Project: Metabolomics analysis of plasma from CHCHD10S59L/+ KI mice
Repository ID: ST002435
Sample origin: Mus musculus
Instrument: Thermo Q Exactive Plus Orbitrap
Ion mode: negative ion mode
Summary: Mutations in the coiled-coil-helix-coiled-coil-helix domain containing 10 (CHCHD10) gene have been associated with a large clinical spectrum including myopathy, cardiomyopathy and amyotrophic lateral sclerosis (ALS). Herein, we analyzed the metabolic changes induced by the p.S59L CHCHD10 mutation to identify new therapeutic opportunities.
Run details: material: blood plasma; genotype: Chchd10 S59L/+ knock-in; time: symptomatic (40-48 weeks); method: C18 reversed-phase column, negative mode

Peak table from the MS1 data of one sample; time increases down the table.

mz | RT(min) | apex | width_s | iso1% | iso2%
393.930 | 0.86 | 5.6e5 | 2 | - | -
409.904 | 0.86 | 5.3e5 | 2 | - | -
68.994 | 0.86 | 4.9e5 | 4 | - | -
287.050 | 0.86 | 4.9e5 | 2 | - | -
547.169 | 0.86 | 4.7e5 | 2 | - | -
89.034 | 0.86 | 4.4e5 | 2 | - | -
148.024 | 0.86 | 4.1e5 | 2 | - | -
171.077 | 0.86 | 4.0e5 | 3 | - | -
238.910 | 0.86 | 3.7e5 | 2 | - | -
114.019 | 0.86 | 3.7e5 | 2 | - | -
255.072 | 0.86 | 3.6e5 | 2 | - | -
531.991 | 0.86 | 3.2e5 | 2 | - | -
133.025 | 0.86 | 3.0e5 | 3 | - | -
484.965 | 0.86 | 2.6e5 | 1 | - | -
369.980 | 0.86 | 2.5e5 | 2 | - | -
188.104 | 0.86 | 2.2e5 | 1 | - | -
146.945 | 0.86 | 2.1e5 | 2 | - | -
390.860 | 0.86 | 2.1e5 | 1 | - | -
510.009 | 0.86 | 1.8e5 | 1 | - | -
125.035 | 0.86 | 1.6e5 | 4 | - | -
141.018 | 0.86 | 1.6e5 | 1 | - | -
75.007 | 0.87 | 1.1e6 | 3 | - | -
243.966 | 0.87 | 9.0e5 | 3 | - | -
91.002 | 0.87 | 7.7e5 | 2 | - | -
371.948 | 0.87 | 7.6e5 | 2 | - | -
282.919 | 0.87 | 7.1e5 | 2 | - | -
345.021 | 0.87 | 6.6e5 | 2 | - | -
387.923 | 0.87 | 5.3e5 | 2 | - | -
267.964 | 0.87 | 5.2e5 | 3 | - | -
308.099 | 0.87 | 5.1e5 | 2 | - | -
196.072 | 0.87 | 4.9e5 | 1 | - | -
404.875 | 0.87 | 4.9e5 | 2 | - | -
358.870 | 0.87 | 4.9e5 | 2 | - | -
185.056 | 0.87 | 4.1e5 | 3 | - | -
61.987 | 0.87 | 3.9e5 | 2 | - | -
474.032 | 0.87 | 3.7e5 | 2 | - | -
369.121 | 0.87 | 3.4e5 | 1 | - | -
494.803 | 0.87 | 3.1e5 | 2 | - | -
288.888 | 0.87 | 2.8e5 | 2 | - | -
267.073 | 0.87 | 2.7e5 | 4 | - | -
141.066 | 0.87 | 2.5e5 | 2 | - | -
538.933 | 0.87 | 2.4e5 | 1 | - | -
529.863 | 0.87 | 2.1e5 | 2 | - | -
513.888 | 0.87 | 1.9e5 | 1 | - | -
329.945 | 0.87 | 1.0e6 | 2 | - | -
368.060 | 0.87 | 6.9e5 | 1 | - | -
318.877 | 0.87 | 6.9e5 | 2 | - | -
285.096 | 0.87 | 6.6e5 | 3 | - | -
449.904 | 0.87 | 5.9e5 | 1 | - | -
103.002 | 0.87 | 5.9e5 | 2 | - | -
420.849 | 0.87 | 5.2e5 | 1 | - | -
272.066 | 0.87 | 5.1e5 | 1 | - | -
162.040 | 0.87 | 5.0e5 | 3 | - | -
500.855 | 0.87 | 4.5e5 | 1 | - | -
402.878 | 0.87 | 4.4e5 | 2 | - | -
374.844 | 0.87 | 4.3e5 | 1 | - | -
478.829 | 0.87 | 4.2e5 | 2 | - | -
129.018 | 0.87 | 4.1e5 | 3 | - | -
258.085 | 0.87 | 4.0e5 | 2 | - | -
405.092 | 0.87 | 3.4e5 | 2 | - | -
147.029 | 0.87 | 3.3e5 | 4 | - | -
133.013 | 0.87 | 3.3e5 | 2 | - | -
363.926 | 0.87 | 3.0e5 | 1 | - | -
313.020 | 0.87 | 2.6e5 | 2 | - | -
384.000 | 0.87 | 2.3e5 | 3 | - | -
387.115 | 0.87 | 2.2e5 | 3 | - | -
316.864 | 0.87 | 2.1e5 | 2 | - | -
318.095 | 0.87 | 1.7e5 | 2 | - | -
447.063 | 0.87 | 1.6e5 | 2 | - | -
427.922 | 0.88 | 1.1e6 | 1 | - | -
425.082 | 0.88 | 1.1e6 | 2 | 20 | -
221.984 | 0.88 | 9.5e5 | 2 | - | -
576.806 | 0.88 | 8.9e5 | 1 | - | -
273.025 | 0.88 | 8.9e5 | 1 | - | -
452.050 | 0.88 | 8.3e5 | 2 | - | -
439.087 | 0.88 | 8.3e5 | 2 | - | -
132.922 | 0.88 | 8.3e5 | 1 | - | -
380.006 | 0.88 | 7.9e5 | 1 | - | -
380.089 | 0.88 | 7.3e5 | 1 | - | -
231.062 | 0.88 | 7.2e5 | 1 | - | -
231.955 | 0.88 | 6.7e5 | 1 | - | -
233.007 | 0.88 | 6.3e5 | 1 | - | -
258.039 | 0.88 | 5.5e5 | 2 | - | -
113.925 | 0.88 | 5.5e5 | 2 | - | -
377.006 | 0.88 | 5.3e5 | 1 | - | -
352.094 | 0.88 | 4.7e5 | 1 | - | -
319.055 | 0.88 | 4.2e5 | 2 | - | -
488.795 | 0.88 | 4.1e5 | 2 | - | -
349.966 | 0.88 | 4.0e5 | 2 | - | -
182.012 | 0.88 | 3.7e5 | 1 | - | -
241.892 | 0.88 | 3.7e5 | 1 | - | -
572.009 | 0.88 | 3.4e5 | 1 | - | -
465.794 | 0.88 | 3.3e5 | 1 | - | -
234.901 | 0.88 | 3.3e5 | 2 | - | -
532.926 | 0.88 | 3.1e5 | 2 | - | -
187.965 | 0.88 | 3.0e5 | 1 | - | -
100.925 | 0.88 | 2.8e5 | 2 | - | -
100.932 | 0.88 | 2.8e5 | 2 | - | -
339.074 | 0.88 | 1.9e5 | 2 | - | -
461.903 | 0.88 | 1.9e5 | 1 | - | -
80.962 | 0.88 | 1.7e5 | 1 | - | -
286.080 | 0.88 | 1.7e5 | 1 | - | -
176.056 | 0.88 | 1.0e6 | 2 | - | -
198.893 | 0.88 | 1.0e6 | 1 | - | -
668.775 | 0.88 | 9.4e5 | 1 | - | -
169.954 | 0.88 | 8.8e5 | 2 | - | -
291.013 | 0.88 | 8.4e5 | 1 | - | -
630.819 | 0.88 | 7.6e5 | 1 | - | -
690.757 | 0.88 | 7.5e5 | 1 | - | -
510.860 | 0.88 | 7.2e5 | 1 | - | -
372.082 | 0.88 | 7.1e5 | 1 | - | -
443.812 | 0.88 | 6.5e5 | 1 | - | -
179.019 | 0.88 | 6.5e5 | 2 | - | -
324.094 | 0.88 | 6.3e5 | 2 | - | -
592.780 | 0.88 | 6.1e5 | 2 | - | -
586.772 | 0.88 | 5.2e5 | 1 | - | -
523.058 | 0.88 | 4.9e5 | 1 | - | -
218.932 | 0.88 | 4.8e5 | 2 | - | -
296.895 | 0.88 | 4.7e5 | 2 | - | -
301.045 | 0.88 | 4.2e5 | 2 | - | -
387.010 | 0.88 | 4.0e5 | 2 | - | -
438.011 | 0.88 | 4.0e5 | 2 | - | -
608.754 | 0.88 | 3.9e5 | 2 | - | -
466.813 | 0.88 | 3.6e5 | 1 | - | -
316.910 | 0.88 | 3.5e5 | 2 | - | -
102.956 | 0.88 | 3.4e5 | 2 | - | -
341.944 | 0.88 | 3.3e5 | 1 | - | -
242.960 | 0.88 | 3.2e5 | 2 | - | -
334.852 | 0.88 | 3.2e5 | 2 | - | -
706.731 | 0.88 | 2.9e5 | 1 | - | -
598.832 | 0.88 | 2.8e5 | 1 | - | -
810.716 | 0.88 | 2.7e5 | 1 | - | -
212.949 | 0.88 | 2.6e5 | 1 | - | -
596.917 | 0.88 | 2.5e5 | 1 | - | -
152.001 | 0.88 | 2.0e5 | 1 | - | -
236.887 | 0.88 | 1.9e5 | 2 | - | -
232.046 | 0.88 | 1.9e5 | 1 | - | -
452.837 | 0.88 | 1.5e5 | 2 | - | -
381.812 | 0.88 | 9.8e5 | 1 | - | -
378.982 | 0.88 | 6.2e5 | 2 | - | -
316.854 | 0.88 | 6.1e5 | 1 | - | -
403.794 | 0.88 | 4.1e5 | 1 | - | -
574.936 | 0.88 | 3.0e5 | 1 | - | -
294.070 | 0.88 | 2.5e5 | 3 | - | -
426.794 | 0.88 | 2.4e5 | 1 | - | -
572.797 | 0.88 | 2.2e5 | 1 | - | -
231.037 | 0.88 | 2.2e5 | 1 | - | -
136.917 | 0.89 | 9.3e5 | 2 | - | -
348.820 | 0.89 | 7.6e5 | 1 | - | -
394.847 | 0.89 | 7.4e5 | 1 | - | -
319.812 | 0.89 | 7.4e5 | 1 | - | -
383.967 | 0.89 | 6.9e5 | 1 | - | -
410.820 | 0.89 | 6.7e5 | 1 | - | -
321.809 | 0.89 | 5.4e5 | 1 | - | -
368.836 | 0.89 | 4.7e5 | 2 | - | -
334.843 | 0.89 | 4.3e5 | 1 | - | -
334.992 | 0.89 | 4.1e5 | 1 | - | -
341.794 | 0.89 | 4.0e5 | 1 | - | -
256.877 | 0.89 | 3.4e5 | 1 | - | -
254.989 | 0.89 | 3.3e5 | 3 | - | -
219.867 | 0.89 | 2.6e5 | 2 | - | -
306.835 | 0.89 | 2.1e5 | 1 | - | -
366.792 | 0.89 | 2.0e5 | 1 | - | -
172.899 | 0.89 | 8.9e5 | 2 | - | -
303.922 | 0.89 | 8.8e5 | 2 | - | -
189.988 | 0.89 | 7.0e5 | 2 | - | -
228.861 | 0.89 | 5.7e5 | 2 | - | -
305.919 | 0.89 | 4.8e5 | 2 | - | -
150.886 | 0.89 | 4.3e5 | 2 | - | -
221.863 | 0.89 | 4.2e5 | 1 | - | -
256.895 | 0.89 | 3.8e5 | 1 | - | -
270.846 | 0.89 | 3.6e5 | 1 | - | -
188.866 | 0.89 | 3.4e5 | 2 | - | -
350.817 | 0.89 | 3.2e5 | 1 | - | -
317.009 | 0.89 | 3.1e5 | 1 | - | -
138.914 | 0.89 | 2.7e5 | 2 | - | -
166.860 | 0.89 | 2.6e5 | 2 | - | -
339.898 | 0.89 | 2.4e5 | 2 | - | -
205.963 | 0.89 | 2.4e5 | 1 | - | -
191.985 | 0.89 | 2.3e5 | 2 | - | -
270.932 | 0.89 | 2.2e5 | 1 | - | -
219.839 | 0.89 | 1.6e5 | 2 | - | -
250.994 | 0.89 | 1.5e5 | 2 | - | -
292.073 | 0.90 | 6.5e5 | 3 | - | -
211.970 | 0.90 | 3.9e5 | 2 | - | -
230.858 | 0.90 | 3.4e5 | 2 | - | -
341.895 | 0.90 | 2.8e5 | 2 | - | -
168.857 | 0.90 | 2.1e5 | 2 | - | -
318.979 | 0.90 | 1.6e5 | 2 | - | -
112.895 | 0.90 | 4.7e5 | 2 | - | -
316.981 | 0.90 | 3.2e5 | 2 | - | -
185.022 | 0.90 | 1.7e5 | 3 | - | -
255.060 | 0.91 | 7.5e5 | 3 | - | -
152.883 | 0.91 | 4.6e5 | 3 | - | -
256.059 | 0.91 | 3.9e5 | 2 | - | -
225.049 | 0.91 | 2.3e5 | 2 | - | -
349.995 | 0.91 | 1.6e5 | 1 | - | -
269.055 | 0.91 | 4.5e5 | 2 | - | -
262.987 | 0.91 | 4.1e5 | 1 | - | -
202.802 | 0.91 | 2.9e5 | 3 | - | -
271.034 | 0.91 | 2.7e5 | 3 | - | -
213.017 | 0.91 | 2.4e5 | 3 | - | -
197.022 | 0.92 | 5.8e5 | 11 | - | -
75.007 | 0.92 | 9.2e5 | 4 | - | -
163.846 | 0.92 | 8.1e5 | 3 | - | -
154.898 | 0.92 | 4.8e5 | 3 | - | -
260.981 | 0.92 | 3.4e5 | 2 | - | -
258.983 | 0.92 | 2.8e5 | 2 | - | -
381.922 | 0.92 | 1.8e5 | 2 | - | -
118.898 | 0.92 | 1.7e5 | 3 | - | -
203.799 | 0.92 | 1.0e6 | 3 | - | -
161.849 | 0.92 | 8.5e5 | 3 | - | -
158.846 | 0.92 | 3.7e5 | 4 | - | -
162.835 | 0.93 | 2.1e5 | 2 | - | -
379.083 | 0.93 | 2.0e5 | 4 | - | -
180.841 | 0.93 | 9.7e5 | 2 | - | -
295.008 | 0.93 | 9.1e5 | 2 | - | -
339.933 | 0.93 | 7.6e5 | 1 | - | -
310.983 | 0.93 | 7.0e5 | 2 | - | -
377.086 | 0.93 | 6.3e5 | 2 | - | -
469.099 | 0.93 | 5.2e5 | 1 | - | -
289.000 | 0.93 | 4.2e5 | 2 | - | -
161.842 | 0.93 | 2.9e5 | 12 | - | -
379.903 | 0.93 | 2.4e5 | 3 | - | -
297.005 | 0.93 | 2.4e5 | 2 | - | -
342.941 | 0.93 | 1.8e5 | 2 | - | -
379.925 | 0.93 | 1.8e5 | 5 | - | -
211.831 | 0.93 | 1.7e5 | 3 | - | -
216.064 | 0.94 | 7.4e5 | 2 | - | -
273.026 | 0.94 | 6.7e5 | 2 | - | -
431.143 | 0.94 | 6.4e5 | 1 | - | -
377.906 | 0.94 | 6.1e5 | 2 | - | -
375.909 | 0.94 | 5.9e5 | 2 | - | -
285.990 | 0.94 | 5.9e5 | 5 | - | -
323.964 | 0.94 | 5.0e5 | 5 | - | -
341.930 | 0.94 | 3.4e5 | 2 | - | -
385.137 | 0.94 | 3.0e5 | 3 | - | -
258.085 | 0.94 | 2.0e5 | 3 | - | -
187.873 | 0.94 | 1.9e5 | 3 | - | -
334.126 | 0.94 | 1.6e5 | 3 | - | -
129.066 | 0.94 | 1.6e5 | 2 | - | -
344.937 | 0.94 | 1.6e5 | 2 | - | -
448.978 | 0.94 | 9.7e5 | 1 | - | -
357.009 | 0.94 | 9.2e5 | 1 | - | -
178.884 | 0.94 | 8.2e5 | 2 | - | -
454.986 | 0.94 | 6.4e5 | 1 | - | -
372.983 | 0.94 | 6.3e5 | 2 | - | -
331.055 | 0.94 | 5.9e5 | 2 | - | -
188.865 | 0.94 | 5.4e5 | 2 | - | -
277.033 | 0.94 | 5.4e5 | 2 | - | -
144.922 | 0.94 | 5.2e5 | 2 | - | -
470.960 | 0.94 | 4.1e5 | 1 | - | -
143.082 | 0.94 | 2.7e5 | 2 | - | -
551.102 | 0.94 | 2.6e5 | 1 | - | -
231.062 | 0.94 | 1.7e5 | 2 | - | -
113.925 | 0.94 | 1.6e5 | 2 | - | -
230.007 | 0.94 | 1.6e5 | 1 | - | -
158.925 | 0.95 | 1.1e6 | 2 | - | -
381.812 | 0.95 | 9.4e5 | 1 | - | -
383.967 | 0.95 | 9.4e5 | 2 | - | -
336.888 | 0.95 | 9.1e5 | 1 | - | -
321.809 | 0.95 | 8.4e5 | 2 | - | -
247.094 | 0.95 | 7.1e5 | 2 | - | -
274.888 | 0.95 | 6.5e5 | 2 | - | -
434.865 | 0.95 | 6.0e5 | 1 | - | -
154.868 | 0.95 | 5.7e5 | 8 | - | -
352.862 | 0.95 | 5.6e5 | 1 | - | -
353.037 | 0.95 | 5.0e5 | 2 | - | -
149.008 | 0.95 | 5.0e5 | 2 | - | -
116.920 | 0.95 | 4.8e5 | 1 | - | -
428.857 | 0.95 | 4.7e5 | 1 | - | -
225.828 | 0.95 | 4.2e5 | 2 | - | -
290.862 | 0.95 | 4.1e5 | 1 | - | -
308.099 | 0.95 | 3.7e5 | 3 | - | -
240.099 | 0.95 | 3.4e5 | 4 | - | -
176.056 | 0.95 | 3.4e5 | 2 | - | -
301.045 | 0.95 | 3.1e5 | 1 | - | -
552.963 | 0.95 | 2.8e5 | 1 | - | -
234.820 | 0.95 | 2.6e5 | 1 | - | -
219.839 | 0.95 | 2.6e5 | 2 | - | -
470.700 | 0.95 | 2.6e5 | 1 | - | -
190.862 | 0.95 | 2.6e5 | 3 | - | -
286.844 | 0.95 | 2.4e5 | 2 | - | -
437.910 | 0.95 | 2.4e5 | 2 | - | -
231.863 | 0.95 | 2.4e5 | 1 | - | -
255.816 | 0.95 | 1.9e5 | 1 | - | -
323.027 | 0.95 | 1.7e5 | 2 | - | -
228.074 | 0.95 | 1.7e5 | 1 | - | -
369.011 | 0.95 | 1.6e5 | 1 | - | -
356.999 | 0.95 | 7.4e5 | 2 | - | -
99.924 | 0.95 | 6.7e5 | 6 | - | -
378.982 | 0.95 | 3.0e5 | 2 | - | -
335.982 | 0.95 | 2.1e5 | 3 | - | -
341.794 | 0.95 | 1.9e5 | 1 | - | -
233.835 | 0.95 | 1.8e5 | 1 | - | -
138.889 | 0.96 | 1.0e6 | 6 | - | -
165.040 | 0.96 | 8.8e5 | 2 | - | -
261.806 | 0.96 | 8.6e5 | 3 | - | -
289.033 | 0.96 | 6.9e5 | 2 | - | -
326.989 | 0.96 | 4.6e5 | 2 | - | -
179.019 | 0.96 | 3.7e5 | 2 | - | -
169.833 | 0.96 | 3.0e5 | 1 | - | -
118.997 | 0.96 | 2.6e5 | 2 | - | -
446.674 | 0.96 | 2.3e5 | 4 | - | -
167.836 | 0.96 | 1.9e5 | 3 | - | -
168.990 | 0.96 | 1.8e5 | 3 | - | -
444.677 | 0.96 | 1.8e5 | 3 | - | -
276.885 | 0.96 | 1.6e5 | 2 | - | -
171.006 | 0.96 | 1.1e6 | 5 | - | -
102.018 | 0.96 | 5.4e5 | 5 | - | -
156.865 | 0.96 | 4.4e5 | 8 | - | -
173.842 | 0.96 | 4.4e5 | 7 | - | -
219.014 | 0.96 | 2.8e5 | 2 | - | -
80.974 | 0.96 | 2.4e5 | 3 | - | -
199.019 | 0.96 | 2.3e5 | 2 | - | -
176.019 | 0.96 | 2.2e5 | 1 | - | -
261.027 | 0.96 | 1.9e5 | 3 | - | -
199.969 | 0.96 | 6.6e5 | 3 | - | -
118.898 | 0.96 | 1.9e5 | 3 | - | -
221.030 | 0.97 | 1.8e5 | 2 | - | -
390.734 | 0.97 | 1.7e5 | 3 | - | -
291.084 | 0.97 | 1.5e5 | 4 | - | -
298.734 | 0.97 | 1.6e5 | 2 | - | -
213.802 | 0.98 | 2.5e5 | 6 | - | -
176.836 | 0.98 | 9.4e5 | 7 | - | -
251.787 | 0.98 | 2.7e5 | 6 | - | -
208.811 | 0.99 | 1.5e5 | 3 | - | -
197.734 | 1.00 | 2.2e5 | 7 | - | -
249.789 | 1.00 | 2.1e5 | 6 | - | -
211.805 | 1.00 | 9.0e5 | 6 | - | -
206.789 | 1.00 | 1.9e5 | 5 | - | -
122.893 | 1.00 | 9.3e5 | 4 | - | -
175.839 | 1.00 | 3.5e5 | 6 | - | -
170.847 | 1.00 | 2.0e5 | 5 | - | -
299.029 | 1.00 | 1.5e5 | 5 | - | -
210.808 | 1.01 | 2.8e5 | 5 | - | -
242.759 | 1.01 | 2.6e5 | 6 | - | -
146.866 | 1.01 | 2.5e5 | 11 | - | -
145.050 | 1.01 | 1.6e5 | 6 | - | -
115.003 | 1.02 | 3.3e5 | 5 | - | -
278.911 | 1.02 | 2.2e5 | 5 | - | -
245.043 | 1.02 | 1.6e5 | 7 | - | -
211.001 | 1.02 | 1.6e5 | 7 | - | -
177.836 | 1.02 | 1.5e5 | 5 | - | -
177.844 | 1.02 | 8.1e5 | 7 | - | -
247.750 | 1.02 | 2.7e5 | 6 | - | -
152.871 | 1.02 | 2.5e5 | 6 | - | -
276.914 | 1.02 | 2.4e5 | 2 | - | -
240.937 | 1.02 | 1.6e5 | 3 | - | -
285.708 | 1.03 | 1.0e6 | 5 | - | -
287.706 | 1.03 | 8.6e5 | 5 | - | -
262.077 | 1.03 | 5.1e5 | 7 | - | -
283.710 | 1.03 | 4.6e5 | 5 | - | -
237.765 | 1.03 | 4.2e5 | 6 | - | -
349.961 | 1.03 | 4.1e5 | 5 | - | -
289.703 | 1.03 | 3.8e5 | 5 | - | -
156.895 | 1.03 | 3.4e5 | 7 | - | -
165.843 | 1.03 | 3.2e5 | 7 | - | -
151.873 | 1.03 | 2.7e5 | 8 | - | -
162.835 | 1.03 | 2.6e5 | 6 | - | -
211.831 | 1.03 | 2.3e5 | 6 | - | -
151.017 | 1.03 | 1.6e5 | 4 | - | -
195.738 | 1.03 | 1.5e5 | 6 | - | -
125.872 | 1.03 | 6.7e5 | 6 | - | -
163.839 | 1.03 | 2.4e5 | 6 | - | -
197.880 | 1.03 | 1.7e5 | 6 | - | -
230.015 | 1.03 | 1.5e5 | 8 | - | -
163.846 | 1.04 | 1.0e6 | 7 | - | -
124.890 | 1.04 | 3.9e5 | 6 | - | -
190.972 | 1.04 | 1.8e5 | 3 | - | -
296.737 | 1.04 | 1.7e5 | 6 | - | -
161.849 | 1.04 | 1.1e6 | 7 | - | -
179.841 | 1.04 | 7.8e5 | 6 | - | -
159.859 | 1.04 | 7.4e5 | 5 | - | -
119.034 | 1.04 | 6.2e5 | 9 | - | -
146.081 | 1.04 | 5.1e5 | 3 | - | -
273.874 | 1.04 | 3.1e5 | 5 | - | -
189.870 | 1.04 | 2.9e5 | 3 | - | -
203.844 | 1.04 | 2.8e5 | 7 | - | -
432.583 | 1.04 | 1.9e5 | 1 | - | -
159.844 | 1.04 | 1.9e5 | 4 | - | -
436.578 | 1.04 | 1.7e5 | 2 | - | -
420.680 | 1.04 | 1.5e5 | 2 | - | -
127.869 | 1.05 | 4.6e5 | 4 | - | -
187.873 | 1.05 | 4.2e5 | 3 | - | -
181.838 | 1.05 | 2.7e5 | 7 | - | -
219.862 | 1.05 | 2.5e5 | 2 | - | -
144.869 | 1.05 | 2.2e5 | 7 | - | -
225.897 | 1.05 | 2.1e5 | 3 | - | -
259.876 | 1.05 | 2.0e5 | 3 | - | -
316.708 | 1.05 | 2.0e5 | 5 | - | -
141.867 | 1.05 | 1.9e5 | 5 | - | -
351.959 | 1.05 | 1.5e5 | 6 | - | -
166.835 | 1.05 | 5.8e5 | 7 | - | -
283.055 | 1.05 | 4.0e5 | 6 | - | -
173.056 | 1.05 | 3.4e5 | 5 | - | -
341.684 | 1.05 | 3.1e5 | 3 | - | -
301.728 | 1.05 | 1.9e5 | 3 | - | -
221.902 | 1.05 | 1.8e5 | 3 | - | -
187.108 | 1.05 | 1.7e5 | 2 | - | -
